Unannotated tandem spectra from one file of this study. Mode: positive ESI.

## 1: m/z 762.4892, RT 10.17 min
ProductMz = 762.489
Height = 100

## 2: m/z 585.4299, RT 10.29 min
ProductMz = 585.430
Height = 100

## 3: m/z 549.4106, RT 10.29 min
ProductMz = 549.411
Height = 100

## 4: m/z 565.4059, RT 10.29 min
ProductMz = 565.406
Height = 100

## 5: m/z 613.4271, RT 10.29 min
ProductMz = 613.427
Height = 100

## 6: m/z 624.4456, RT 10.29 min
ProductMz = 624.446
Height = 100

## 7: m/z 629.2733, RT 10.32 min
ProductMz = 607.292 608.295 609.298 610.301 629.273
Height = 100 41 9 1 14

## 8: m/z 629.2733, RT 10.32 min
ProductMz = 69.916 69.920 73.048 89.060 91.058 96.860 96.867 190.118 223.065 285.010 355.070 356.070 371.103 372.104 386.414 471.319 625.784 629.276
Height = 2 5 2 2 1 7 1 1 1 2 1 2 1 1 1 1 1 100

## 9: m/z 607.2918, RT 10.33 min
ProductMz = 607.292
Height = 100

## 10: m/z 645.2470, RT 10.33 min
ProductMz = 124.087 144.982 567.420 568.428 569.431 607.292 608.295 609.297 610.300 629.273 630.276 631.280 645.247
Height = 2 2 1 6 3 100 41 9 1 14 6 1 2

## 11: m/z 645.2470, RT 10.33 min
ProductMz = 89.061 96.864 220.191 363.659 645.247
Height = 10 10 6 7 100

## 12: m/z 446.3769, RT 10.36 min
ProductMz = 446.377
Height = 100

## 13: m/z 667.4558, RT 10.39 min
ProductMz = 55.070 96.862 123.060 153.140 153.151 162.956 162.976 163.004 195.136 225.954 234.849 300.176 333.203 373.897 469.000 651.939 667.464
Height = 20 34 19 26 25 21 63 21 20 18 18 26 28 19 34 42 100

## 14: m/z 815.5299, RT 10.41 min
ProductMz = 62.017 62.976 81.071 91.056 96.863 136.132 153.144 162.964 162.975 162.988 300.166 467.449 468.979 469.034 651.979
Height = 56 50 53 49 100 52 60 61 98 91 73 55 60 53 50

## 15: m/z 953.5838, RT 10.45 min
ProductMz = 953.584
Height = 100

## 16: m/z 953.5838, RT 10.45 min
ProductMz = 75.038 79.056 85.030 96.861 97.030 107.087 120.028 153.146 162.984 177.931 308.779 469.000 527.243 651.968 659.370 697.345 833.757 953.588
Height = 13 10 11 18 18 10 9 13 30 11 10 18 10 19 27 31 23 100

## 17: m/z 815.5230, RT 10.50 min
ProductMz = 815.523
Height = 100

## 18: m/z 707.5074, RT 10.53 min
ProductMz = 707.507
Height = 100

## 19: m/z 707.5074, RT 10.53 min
ProductMz = 57.071 71.087 96.860 184.075 347.357 367.210 423.237 448.090 551.874 707.508
Height = 7 5 47 7 5 54 43 5 6 100

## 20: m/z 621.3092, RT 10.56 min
ProductMz = 621.309
Height = 100

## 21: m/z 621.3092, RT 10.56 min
ProductMz = 53.036 69.031 69.035 96.862 223.054 329.278 461.236 469.029 533.260 561.294 593.282 621.312
Height = 4 4 6 58 4 5 8 4 7 19 4 100

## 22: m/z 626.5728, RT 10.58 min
ProductMz = 626.573
Height = 100

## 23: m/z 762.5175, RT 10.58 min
ProductMz = 762.518
Height = 100

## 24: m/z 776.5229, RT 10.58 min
ProductMz = 776.523
Height = 100

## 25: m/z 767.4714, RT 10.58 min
ProductMz = 767.471
Height = 100

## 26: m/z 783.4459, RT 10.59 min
ProductMz = 59.995 86.098 96.862 103.974 125.001 146.982 184.075 185.079 783.449
Height = 4 20 13 4 8 5 100 14 31

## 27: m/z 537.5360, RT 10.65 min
ProductMz = 537.536
Height = 100

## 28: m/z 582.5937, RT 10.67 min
ProductMz = 582.594
Height = 100

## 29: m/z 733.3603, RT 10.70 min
ProductMz = 62.017 89.060 96.862 153.144 162.980 300.148 300.176 459.216 468.985 472.689 473.239 484.924 487.251 515.246 575.269 651.909
Height = 16 17 36 23 68 16 18 19 20 15 54 13 17 31 100 28

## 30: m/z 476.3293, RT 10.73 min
ProductMz = 476.329
Height = 100

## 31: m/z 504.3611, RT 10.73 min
ProductMz = 476.330 504.361
Height = 53 100

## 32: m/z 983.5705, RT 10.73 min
ProductMz = 983.570
Height = 100

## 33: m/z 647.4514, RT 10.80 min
ProductMz = 647.451
Height = 100

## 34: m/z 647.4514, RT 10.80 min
ProductMz = 50.080 57.071 67.056 81.071 95.087 96.861 153.143 162.959 162.973 162.987 163.009 234.096 240.945 335.185 360.230 391.212 469.007 647.453
Height = 8 8 9 9 13 14 12 8 17 24 11 7 7 55 8 11 14 100

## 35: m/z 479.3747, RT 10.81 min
ProductMz = 479.375
Height = 100

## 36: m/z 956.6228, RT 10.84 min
ProductMz = 764.532 765.535 766.538 954.616 956.623
Height = 100 48 14 58 11

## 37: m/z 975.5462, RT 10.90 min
ProductMz = 567.419 568.427 585.454 613.483 614.487 764.532 765.535 766.538 769.487 770.490 771.493 792.563 954.616 955.619 956.622 959.571 960.575 961.578
Height = 7 10 10 10 5 100 48 12 68 31 8 8 79 43 14 51 29 10

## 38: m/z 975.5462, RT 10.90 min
ProductMz = 91.009 93.012 96.859 96.865 134.170 162.951 162.973 162.988 173.148 245.238 300.159 469.013 529.982 651.880 651.967 833.730 887.439 975.552
Height = 22 24 86 82 20 21 65 55 22 22 29 36 23 30 28 34 23 100

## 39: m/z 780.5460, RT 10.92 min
ProductMz = 124.087 144.983 568.428 585.453 586.457 607.293 613.484 614.487 758.571 759.575 764.533 765.536 766.539 769.488 770.492 771.494 778.540 780.546
Height = 6 6 3 7 3 4 6 4 5 3 100 46 13 55 25 7 65 9

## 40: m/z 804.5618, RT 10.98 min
ProductMz = 804.562
Height = 100

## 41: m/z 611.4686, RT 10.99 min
ProductMz = 611.469
Height = 100

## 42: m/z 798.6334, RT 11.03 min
ProductMz = 124.087 144.982 482.406 526.433 758.572 764.533 769.488 778.544 779.548 783.503 784.508 790.547 791.551 792.563 793.566 794.570 795.504 796.506
Height = 10 10 5 6 8 11 12 32 17 23 9 18 9 100 47 14 21 12

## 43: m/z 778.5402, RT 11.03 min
ProductMz = 778.540
Height = 100

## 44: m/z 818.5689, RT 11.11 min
ProductMz = 124.087 144.982 146.980 607.292 637.483 646.505 758.569 764.531 765.534 769.486 778.538 779.542 780.545 790.545 792.561 795.501 816.562 818.569
Height = 17 17 7 8 5 6 7 13 7 7 70 34 10 7 7 6 100 16

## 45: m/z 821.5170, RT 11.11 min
ProductMz = 821.517
Height = 100

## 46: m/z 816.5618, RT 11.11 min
ProductMz = 816.562
Height = 100

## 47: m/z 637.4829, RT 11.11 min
ProductMz = 637.483
Height = 100

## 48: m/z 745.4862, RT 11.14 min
ProductMz = 745.486
Height = 100

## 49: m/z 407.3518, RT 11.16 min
ProductMz = 407.352
Height = 100

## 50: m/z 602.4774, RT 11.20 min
ProductMz = 602.477
Height = 100

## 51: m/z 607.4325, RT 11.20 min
ProductMz = 124.087 138.066 144.982 146.980 171.149 438.378 452.394 482.405 496.420 512.416 526.431 540.447 556.441 570.458 587.467 602.477 603.481 607.433
Height = 68 39 100 45 28 34 26 51 29 33 55 34 27 47 33 100 42 56

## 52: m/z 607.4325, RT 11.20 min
ProductMz = 60.056 67.046 96.864 153.140 162.956 162.973 162.987 220.973 300.174 325.678 335.184 469.013 490.792 599.931 607.436
Height = 4 4 5 6 5 7 10 4 5 4 100 6 4 5 30

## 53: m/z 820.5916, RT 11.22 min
ProductMz = 144.982 335.257 613.482 614.485 615.490 766.546 792.561 793.564 794.567 795.570 797.516 798.519 799.522 800.525 813.490 814.493 820.591
Height = 1 1 9 4 2 2 100 52 15 3 38 19 5 1 2 1 6

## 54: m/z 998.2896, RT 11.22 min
ProductMz = 998.290
Height = 100

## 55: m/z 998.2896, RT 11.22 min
ProductMz = 73.048 91.058 149.046 167.056 223.065 225.044 268.980 281.052 283.032 285.011 299.063 341.019 355.072 359.030 371.103 429.091 445.122 503.110
Height = 79 44 18 18 13 24 20 20 10 76 74 12 100 57 77 54 33 15

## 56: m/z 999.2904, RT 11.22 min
ProductMz = 73.048 91.058 149.046 225.044 285.011 286.011 299.063 300.064 355.071 356.072 359.030 360.030 371.102 372.104 429.090 430.092 445.123 446.122
Height = 100 68 30 33 86 27 84 35 99 56 62 29 75 46 52 46 35 31

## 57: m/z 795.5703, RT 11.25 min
ProductMz = 613.482 614.485 615.489 792.561 793.564 795.570
Height = 16 7 2 100 50 3

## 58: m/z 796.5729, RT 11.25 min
ProductMz = 335.257 595.471 613.482 614.485 615.489 792.561 793.564 794.567
Height = 3 1 16 7 2 100 50 14

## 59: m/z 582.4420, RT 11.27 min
ProductMz = 581.435 582.442
Height = 61 100

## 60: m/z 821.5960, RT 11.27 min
ProductMz = 335.257 581.435 582.442 613.482 614.485 615.489 792.561 793.564 794.567 795.570 797.516 798.519 799.522 800.524 813.489 818.576 821.595
Height = 2 1 2 10 5 1 100 50 15 3 36 18 5 1 2 1 3
